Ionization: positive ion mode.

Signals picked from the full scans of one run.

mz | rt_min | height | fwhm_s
512.405 | 16.89 | 1.3e2 | 11
643.528 | 16.89 | 1.2e2 | 5
611.534 | 16.89 | 1.1e2 | 4
431.328 | 16.89 | 5.3e1 | 8
382.315 | 16.89 | 4.9e1 | 6
922.718 | 16.89 | 4.9e1 | 4
615.506 | 16.90 | 1.6e2 | 8
495.443 | 16.90 | 1.5e2 | 4
628.521 | 16.90 | 1.5e2 | 4
520.460 | 16.90 | 1.4e2 | 4
646.595 | 16.90 | 1.3e2 | 3
662.614 | 16.90 | 1.3e2 | 6
616.469 | 16.90 | 1.1e2 | 6
644.583 | 16.90 | 9.2e1 | 4
471.362 | 16.90 | 8.9e1 | 15
419.324 | 16.90 | 7.8e1 | 7
446.345 | 16.90 | 7.3e1 | 3
422.360 | 16.90 | 7.1e1 | 4
382.321 | 16.90 | 4.7e1 | 11
700.565 | 16.91 | 1.5e2 | 5
702.532 | 16.91 | 1.2e2 | 9
668.570 | 16.91 | 1.1e2 | 6
701.558 | 16.91 | 9.3e1 | 4
728.585 | 16.91 | 8.7e1 | 9
512.507 | 16.91 | 8.5e1 | 5
389.279 | 16.91 | 6.9e1 | 16
363.272 | 16.91 | 4.4e1 | 3
769.626 | 16.91 | 4.0e1 | 4
624.587 | 16.92 | 1.4e2 | 4
588.521 | 16.92 | 1.3e2 | 3
558.463 | 16.92 | 1.3e2 | 6
453.395 | 16.92 | 1.3e2 | 10
596.600 | 16.92 | 1.2e2 | 9
478.415 | 16.92 | 1.1e2 | 7
403.290 | 16.92 | 1.1e2 | 5
429.307 | 16.92 | 1.0e2 | 21
596.505 | 16.92 | 1.0e2 | 4
417.310 | 16.92 | 1.0e2 | 7
716.571 | 16.92 | 7.2e1 | 3
725.613 | 16.92 | 6.7e1 | 5
568.564 | 16.93 | 1.4e2 | 25
654.550 | 16.93 | 1.0e2 | 3
850.241 | 16.93 | 1.0e2 | 6
443.334 | 16.93 | 9.3e1 | 5
851.247 | 16.93 | 9.2e1 | 6
611.621 | 16.93 | 4.7e1 | 7
852.238 | 16.94 | 7.9e1 | 5
354.286 | 16.94 | 6.6e1 | 7
402.290 | 16.94 | 5.1e1 | 7
920.693 | 16.94 | 3.3e1 | 4
513.406 | 16.95 | 1.3e2 | 4
413.274 | 16.95 | 1.1e2 | 13
462.385 | 16.95 | 9.0e1 | 17
427.295 | 16.95 | 4.9e1 | 13
737.609 | 16.95 | 4.1e1 | 3
404.300 | 16.95 | 3.9e1 | 4
731.543 | 16.95 | 3.8e1 | 4
569.460 | 16.95 | 1.5e2 | 9
661.546 | 16.95 | 1.4e2 | 4
439.382 | 16.95 | 1.1e2 | 14
425.368 | 16.95 | 1.1e2 | 14
443.326 | 16.95 | 9.6e1 | 8
717.567 | 16.95 | 6.9e1 | 6
368.300 | 16.95 | 6.2e1 | 8
427.379 | 16.95 | 6.1e1 | 7
551.174 | 16.95 | 4.9e1 | 4
763.566 | 16.95 | 4.2e1 | 4
542.435 | 16.96 | 1.5e2 | 10
512.402 | 16.96 | 1.3e2 | 4
704.625 | 16.96 | 8.9e1 | 4
526.524 | 16.96 | 8.8e1 | 12
394.324 | 16.96 | 8.4e1 | 5
457.342 | 16.96 | 8.0e1 | 5
631.584 | 16.96 | 6.4e1 | 3
313.229 | 16.96 | 6.0e1 | 4
555.455 | 16.97 | 1.6e2 | 11
495.447 | 16.97 | 1.5e2 | 6
667.560 | 16.97 | 9.9e1 | 6
688.636 | 16.97 | 8.5e1 | 6
550.174 | 16.97 | 7.8e1 | 5
533.360 | 16.97 | 7.4e1 | 4
713.595 | 16.97 | 6.7e1 | 4
541.135 | 16.97 | 6.5e1 | 2
385.304 | 16.97 | 5.9e1 | 4
460.369 | 16.97 | 5.6e1 | 6
793.564 | 16.97 | 4.7e1 | 7
215.121 | 16.97 | 3.6e1 | 3
602.536 | 16.98 | 1.4e2 | 3
565.526 | 16.98 | 1.3e2 | 7
670.573 | 16.98 | 1.2e2 | 5
698.596 | 16.98 | 1.1e2 | 4
540.532 | 16.98 | 1.0e2 | 4
582.481 | 16.98 | 8.6e1 | 3
754.643 | 16.98 | 7.1e1 | 5
687.569 | 16.99 | 8.6e1 | 3
696.603 | 16.99 | 7.9e1 | 9
710.613 | 16.99 | 6.4e1 | 3
363.287 | 16.99 | 5.4e1 | 7
755.621 | 16.99 | 5.1e1 | 7
195.121 | 16.99 | 3.8e1 | 7
465.402 | 17.00 | 1.5e2 | 8
668.576 | 17.00 | 9.4e1 | 4
672.569 | 17.00 | 1.5e2 | 8
640.553 | 17.00 | 1.4e2 | 4
497.468 | 17.00 | 9.2e1 | 3
660.489 | 17.00 | 6.8e1 | 6
596.495 | 17.01 | 1.3e2 | 6
745.591 | 17.01 | 6.6e1 | 5
760.564 | 17.01 | 5.6e1 | 4
352.294 | 17.01 | 5.3e1 | 4
597.608 | 17.01 | 4.9e1 | 4
640.537 | 17.02 | 1.2e2 | 4
699.576 | 17.02 | 1.0e2 | 8
685.558 | 17.02 | 9.7e1 | 6
511.393 | 17.02 | 8.2e1 | 6
761.597 | 17.02 | 5.1e1 | 6
642.540 | 17.03 | 1.3e2 | 4
667.550 | 17.03 | 1.0e2 | 9
335.273 | 17.04 | 1.3e2 | 28
457.349 | 17.04 | 9.0e1 | 6
710.603 | 17.04 | 8.1e1 | 4
704.680 | 17.04 | 6.2e1 | 4
583.484 | 17.05 | 1.4e2 | 4
504.426 | 17.05 | 1.2e2 | 12
450.385 | 17.05 | 1.2e2 | 21
682.581 | 17.05 | 1.2e2 | 6
681.556 | 17.05 | 8.9e1 | 5
322.302 | 17.05 | 6.9e1 | 4
832.230 | 17.05 | 5.2e1 | 14
558.471 | 17.06 | 1.4e2 | 10
417.307 | 17.06 | 1.3e2 | 6
380.312 | 17.06 | 1.0e2 | 6
678.660 | 17.06 | 9.2e1 | 5
715.582 | 17.06 | 8.7e1 | 6
514.406 | 17.06 | 8.0e1 | 5
397.333 | 17.06 | 7.9e1 | 17
458.357 | 17.06 | 6.2e1 | 6
789.608 | 17.06 | 5.8e1 | 4
451.384 | 17.06 | 1.5e2 | 24
513.411 | 17.06 | 1.5e2 | 6
492.428 | 17.06 | 1.5e2 | 11
616.465 | 17.06 | 1.4e2 | 3
625.513 | 17.06 | 1.3e2 | 5
595.496 | 17.06 | 1.3e2 | 4
641.532 | 17.06 | 1.3e2 | 16
453.403 | 17.06 | 1.1e2 | 5
433.342 | 17.06 | 1.1e2 | 19
683.553 | 17.06 | 1.0e2 | 4
455.349 | 17.06 | 9.7e1 | 5
512.510 | 17.06 | 9.7e1 | 7
726.623 | 17.06 | 9.6e1 | 13
422.358 | 17.06 | 8.8e1 | 19
790.592 | 17.06 | 8.1e1 | 6
446.336 | 17.06 | 8.1e1 | 10
406.321 | 17.06 | 7.8e1 | 45
727.586 | 17.06 | 7.5e1 | 4
472.367 | 17.06 | 7.4e1 | 9
657.542 | 17.07 | 1.6e2 | 26
467.417 | 17.07 | 1.5e2 | 10
405.310 | 17.07 | 1.4e2 | 13
495.450 | 17.07 | 1.4e2 | 4
568.464 | 17.07 | 1.3e2 | 10
639.533 | 17.07 | 1.2e2 | 5
567.551 | 17.07 | 1.1e2 | 6
728.596 | 17.07 | 1.1e2 | 9
630.487 | 17.07 | 1.1e2 | 4
677.659 | 17.07 | 1.0e2 | 4
709.607 | 17.07 | 7.8e1 | 5
514.518 | 17.07 | 5.5e1 | 4
368.298 | 17.07 | 5.3e1 | 4
773.608 | 17.07 | 5.2e1 | 4
404.304 | 17.07 | 4.9e1 | 4
416.303 | 17.07 | 4.8e1 | 4
560.492 | 17.08 | 1.6e2 | 11
702.547 | 17.08 | 1.5e2 | 11
513.406 | 17.08 | 1.5e2 | 4
464.397 | 17.08 | 1.3e2 | 25
671.555 | 17.08 | 1.3e2 | 4
665.590 | 17.08 | 1.2e2 | 8
366.314 | 17.08 | 1.2e2 | 49
435.357 | 17.08 | 1.2e2 | 38
476.395 | 17.08 | 1.1e2 | 18
696.587 | 17.08 | 1.1e2 | 9
674.631 | 17.08 | 9.9e1 | 6
367.302 | 17.08 | 9.1e1 | 20
747.567 | 17.08 | 8.3e1 | 9
431.326 | 17.08 | 8.0e1 | 20
713.584 | 17.08 | 7.7e1 | 5
755.609 | 17.08 | 6.6e1 | 5
352.301 | 17.08 | 5.8e1 | 18
384.338 | 17.08 | 5.4e1 | 4
556.564 | 17.08 | 5.4e1 | 4
355.284 | 17.08 | 5.1e1 | 5
621.411 | 17.08 | 4.3e1 | 6
359.238 | 17.08 | 4.1e1 | 6
659.532 | 17.09 | 1.5e2 | 2
455.412 | 17.09 | 1.4e2 | 5
462.382 | 17.09 | 1.1e2 | 36
471.361 | 17.09 | 1.0e2 | 25
380.318 | 17.09 | 9.6e1 | 13
369.308 | 17.09 | 8.7e1 | 12
434.356 | 17.09 | 7.0e1 | 11
652.658 | 17.09 | 6.9e1 | 9
313.231 | 17.09 | 6.4e1 | 9
539.511 | 17.10 | 1.5e2 | 10
437.372 | 17.10 | 1.4e2 | 15
411.348 | 17.10 | 1.1e2 | 8
583.581 | 17.10 | 9.5e1 | 6
711.590 | 17.10 | 9.1e1 | 6
426.380 | 17.10 | 7.2e1 | 10
481.331 | 17.10 | 6.2e1 | 8
730.566 | 17.10 | 5.6e1 | 4
951.773 | 17.10 | 4.5e1 | 6
415.295 | 17.11 | 1.5e2 | 61
512.502 | 17.11 | 1.1e2 | 8
744.582 | 17.11 | 8.6e1 | 10
709.583 | 17.11 | 8.4e1 | 6
448.364 | 17.11 | 8.3e1 | 6
533.362 | 17.11 | 7.5e1 | 5
430.319 | 17.11 | 4.8e1 | 6
613.510 | 17.11 | 1.5e2 | 28
478.411 | 17.11 | 1.4e2 | 13
540.430 | 17.11 | 1.3e2 | 15
723.596 | 17.11 | 8.5e1 | 10
291.250 | 17.11 | 5.7e1 | 3
444.334 | 17.11 | 4.7e1 | 5
655.545 | 17.12 | 1.4e2 | 10
381.313 | 17.12 | 1.4e2 | 60
526.526 | 17.12 | 1.2e2 | 7
394.331 | 17.12 | 1.0e2 | 34
146.982 | 17.12 | 5.9e1 | 4
424.358 | 17.13 | 1.4e2 | 40
684.567 | 17.13 | 1.4e2 | 4
544.454 | 17.13 | 1.3e2 | 37
699.574 | 17.13 | 1.2e2 | 5
653.539 | 17.13 | 1.1e2 | 4
709.594 | 17.13 | 6.1e1 | 4
923.739 | 17.13 | 5.3e1 | 4
702.672 | 17.13 | 4.7e1 | 4
336.296 | 17.13 | 4.7e1 | 6
418.319 | 17.13 | 4.7e1 | 3
459.348 | 17.14 | 1.6e2 | 41
627.519 | 17.14 | 1.4e2 | 12
648.620 | 17.14 | 1.4e2 | 5
453.397 | 17.14 | 1.4e2 | 23
497.469 | 17.14 | 1.2e2 | 6
511.391 | 17.14 | 8.6e1 | 8
498.488 | 17.14 | 8.5e1 | 10
703.533 | 17.14 | 8.2e1 | 4
727.601 | 17.14 | 7.5e1 | 7
921.718 | 17.14 | 7.3e1 | 10
760.576 | 17.14 | 6.8e1 | 6
402.290 | 17.14 | 5.8e1 | 15
771.619 | 17.14 | 5.3e1 | 5
647.561 | 17.15 | 1.6e2 | 3
664.635 | 17.15 | 1.3e2 | 4
553.443 | 17.15 | 1.2e2 | 4
489.331 | 17.15 | 9.6e1 | 6
707.515 | 17.15 | 7.6e1 | 3
920.724 | 17.15 | 7.5e1 | 4
739.621 | 17.15 | 7.3e1 | 3
511.380 | 17.15 | 6.9e1 | 4
729.572 | 17.15 | 5.9e1 | 3
382.321 | 17.15 | 5.9e1 | 22
627.528 | 17.16 | 1.6e2 | 17
639.542 | 17.16 | 1.3e2 | 11
698.582 | 17.16 | 1.3e2 | 6
695.575 | 17.16 | 1.0e2 | 8
696.602 | 17.16 | 9.6e1 | 6
457.342 | 17.16 | 9.5e1 | 12
536.162 | 17.16 | 8.5e1 | 8
385.291 | 17.16 | 6.5e1 | 6
642.554 | 17.17 | 1.5e2 | 11
539.517 | 17.17 | 1.5e2 | 9
437.368 | 17.17 | 1.4e2 | 4
675.598 | 17.17 | 1.2e2 | 11
920.705 | 17.17 | 9.1e1 | 8
525.402 | 17.17 | 7.8e1 | 8
935.728 | 17.17 | 7.3e1 | 10
354.284 | 17.17 | 6.3e1 | 9
679.439 | 17.17 | 4.6e1 | 4
530.437 | 17.17 | 1.5e2 | 44
681.561 | 17.17 | 9.8e1 | 6
368.298 | 17.17 | 6.3e1 | 8
611.179 | 17.17 | 6.0e1 | 9
411.352 | 17.18 | 9.3e1 | 16
663.457 | 17.18 | 7.5e1 | 7
754.635 | 17.18 | 6.7e1 | 7
788.596 | 17.18 | 6.5e1 | 8
444.340 | 17.18 | 5.6e1 | 6
518.442 | 17.19 | 1.5e2 | 24
591.542 | 17.19 | 1.5e2 | 5
423.350 | 17.19 | 1.1e2 | 5
399.311 | 17.19 | 9.6e1 | 2
355.285 | 17.19 | 6.6e1 | 4
833.228 | 17.19 | 6.3e1 | 5
834.624 | 17.19 | 6.0e1 | 4
555.451 | 17.20 | 1.6e2 | 4
501.402 | 17.20 | 1.5e2 | 15
447.350 | 17.20 | 1.4e2 | 4
469.424 | 17.20 | 1.1e2 | 2
427.297 | 17.20 | 5.5e1 | 5
405.312 | 17.21 | 1.6e2 | 37
640.537 | 17.21 | 1.3e2 | 4
682.573 | 17.21 | 1.2e2 | 6
439.388 | 17.21 | 1.2e2 | 8
516.425 | 17.21 | 1.2e2 | 31
425.367 | 17.21 | 1.1e2 | 13
935.746 | 17.21 | 6.0e1 | 4
413.272 | 17.21 | 6.0e1 | 8
832.238 | 17.21 | 6.0e1 | 9
430.313 | 17.21 | 4.9e1 | 10
903.692 | 17.21 | 4.5e1 | 4
450.382 | 17.22 | 1.2e2 | 8
668.579 | 17.22 | 1.2e2 | 6
667.556 | 17.22 | 1.1e2 | 5
682.588 | 17.22 | 9.9e1 | 6
427.387 | 17.22 | 5.8e1 | 5
404.297 | 17.22 | 4.9e1 | 4
389.282 | 17.22 | 4.8e1 | 6
702.686 | 17.22 | 4.7e1 | 4
645.544 | 17.22 | 1.6e2 | 21
558.473 | 17.22 | 1.5e2 | 6
466.407 | 17.22 | 1.3e2 | 36
490.405 | 17.22 | 1.2e2 | 4
669.563 | 17.22 | 1.2e2 | 8
540.538 | 17.22 | 1.1e2 | 3
474.376 | 17.22 | 9.6e1 | 30
470.444 | 17.22 | 8.6e1 | 6
554.413 | 17.22 | 7.3e1 | 4
832.629 | 17.22 | 6.1e1 | 6
492.424 | 17.23 | 1.6e2 | 24
504.425 | 17.23 | 1.5e2 | 39
437.373 | 17.23 | 1.4e2 | 27
698.594 | 17.23 | 1.4e2 | 6
651.548 | 17.23 | 1.2e2 | 5
471.354 | 17.23 | 1.1e2 | 7
746.568 | 17.23 | 9.0e1 | 5
448.368 | 17.23 | 8.2e1 | 14
404.311 | 17.23 | 4.0e1 | 4
357.254 | 17.24 | 1.3e2 | 6
483.449 | 17.24 | 1.2e2 | 5
685.570 | 17.24 | 1.1e2 | 14
380.316 | 17.24 | 9.6e1 | 16
426.385 | 17.24 | 5.6e1 | 5
655.542 | 17.25 | 1.3e2 | 10
514.410 | 17.25 | 8.5e1 | 4
703.531 | 17.25 | 8.0e1 | 6
759.595 | 17.25 | 5.7e1 | 5
359.230 | 17.25 | 4.7e1 | 4
773.609 | 17.25 | 4.5e1 | 4
714.602 | 17.26 | 1.2e2 | 9
394.325 | 17.26 | 9.9e1 | 6
664.651 | 17.26 | 9.7e1 | 4
397.331 | 17.26 | 8.3e1 | 14
577.395 | 17.26 | 8.0e1 | 6
446.328 | 17.26 | 7.6e1 | 9
727.597 | 17.26 | 7.2e1 | 6
427.292 | 17.26 | 5.8e1 | 10
525.499 | 17.27 | 1.3e2 | 20
700.565 | 17.27 | 1.3e2 | 4
408.349 | 17.27 | 1.1e2 | 40
595.587 | 17.27 | 1.1e2 | 8
497.376 | 17.27 | 8.5e1 | 4
533.352 | 17.27 | 7.0e1 | 16
745.592 | 17.27 | 6.4e1 | 9
456.434 | 17.27 | 6.1e1 | 6
983.818 | 17.27 | 4.1e1 | 6
532.457 | 17.28 | 1.6e2 | 21
541.438 | 17.28 | 1.5e2 | 34
596.593 | 17.28 | 1.4e2 | 5
595.492 | 17.28 | 1.3e2 | 3
443.323 | 17.28 | 1.3e2 | 4
395.326 | 17.28 | 1.3e2 | 22
439.384 | 17.28 | 1.3e2 | 33
687.583 | 17.28 | 1.1e2 | 4
512.499 | 17.28 | 9.6e1 | 4
553.540 | 17.28 | 9.4e1 | 4
399.307 | 17.28 | 8.5e1 | 5
489.330 | 17.28 | 8.3e1 | 3
377.303 | 17.28 | 6.6e1 | 6
706.682 | 17.28 | 6.0e1 | 3
354.280 | 17.28 | 5.6e1 | 8
382.315 | 17.28 | 4.8e1 | 5
785.621 | 17.28 | 4.5e1 | 4
720.713 | 17.28 | 4.1e1 | 4
434.356 | 17.28 | 5.5e1 | 7
939.764 | 17.28 | 4.3e1 | 7
672.579 | 17.29 | 1.5e2 | 7
429.311 | 17.29 | 1.4e2 | 23
412.367 | 17.29 | 4.6e1 | 6
504.419 | 17.30 | 1.6e2 | 7
452.393 | 17.30 | 1.5e2 | 56
391.288 | 17.30 | 1.5e2 | 24
639.521 | 17.30 | 1.0e2 | 5
420.328 | 17.30 | 9.8e1 | 13
728.613 | 17.30 | 9.3e1 | 4
511.493 | 17.30 | 8.5e1 | 4
436.372 | 17.30 | 8.5e1 | 12
661.497 | 17.30 | 8.3e1 | 4
